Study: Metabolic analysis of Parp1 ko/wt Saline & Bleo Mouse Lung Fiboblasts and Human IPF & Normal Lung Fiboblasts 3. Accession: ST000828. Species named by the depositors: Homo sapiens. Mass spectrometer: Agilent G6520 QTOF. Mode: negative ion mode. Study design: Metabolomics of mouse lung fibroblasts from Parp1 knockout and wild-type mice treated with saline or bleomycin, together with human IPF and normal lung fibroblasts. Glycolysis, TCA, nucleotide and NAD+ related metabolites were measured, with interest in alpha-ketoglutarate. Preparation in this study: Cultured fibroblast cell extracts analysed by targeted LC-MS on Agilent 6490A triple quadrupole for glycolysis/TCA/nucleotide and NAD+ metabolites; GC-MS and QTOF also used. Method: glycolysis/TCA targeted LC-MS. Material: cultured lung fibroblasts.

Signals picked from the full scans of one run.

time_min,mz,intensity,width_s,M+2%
5.82,221.013,9.0e2,30,-
5.84,223.020,8.4e2,21,-
5.84,483.271,7.5e2,8,-
5.84,294.173,7.2e2,16,-
5.84,345.140,6.6e2,8,-
5.84,325.180,6.6e2,14,-
5.86,531.272,5.9e2,9,-
5.87,328.113,7.9e2,28,-
5.87,329.147,7.6e2,16,-
5.87,225.076,6.4e2,21,-
5.87,709.941,6.2e2,99,-
5.87,241.078,6.1e2,19,-
5.87,238.003,5.9e2,5,-
5.87,271.087,5.8e2,13,-
5.89,243.068,1.7e3,7,-
5.89,269.241,1.0e3,12,-
5.89,317.115,8.6e2,16,-
5.89,248.043,8.4e2,14,-
5.89,262.053,7.8e2,19,-
5.92,383.145,1.1e3,31,-
5.92,151.047,1.0e3,7,-
5.92,377.083,9.5e2,13,-
5.96,318.074,9.9e2,22,-
5.96,150.933,8.0e2,34,-
5.96,572.478,5.7e2,35,-
5.97,115.070,1.4e3,11,-
5.97,317.120,1.0e3,17,-
5.97,305.018,9.6e2,13,-
5.97,766.534,9.2e2,55,-
5.99,309.176,7.1e2,14,-
5.99,171.005,6.3e2,77,-
6.01,243.072,1.5e3,12,-
6.01,142.019,6.2e2,16,-
6.02,268.104,8.6e2,36,-
6.06,269.246,9.1e2,22,-
6.06,238.003,7.7e2,6,-
6.07,383.142,1.1e3,24,-
6.07,884.001,7.0e2,24,-
6.07,215.160,6.1e2,9,-
6.07,112.986,6.0e2,10,-
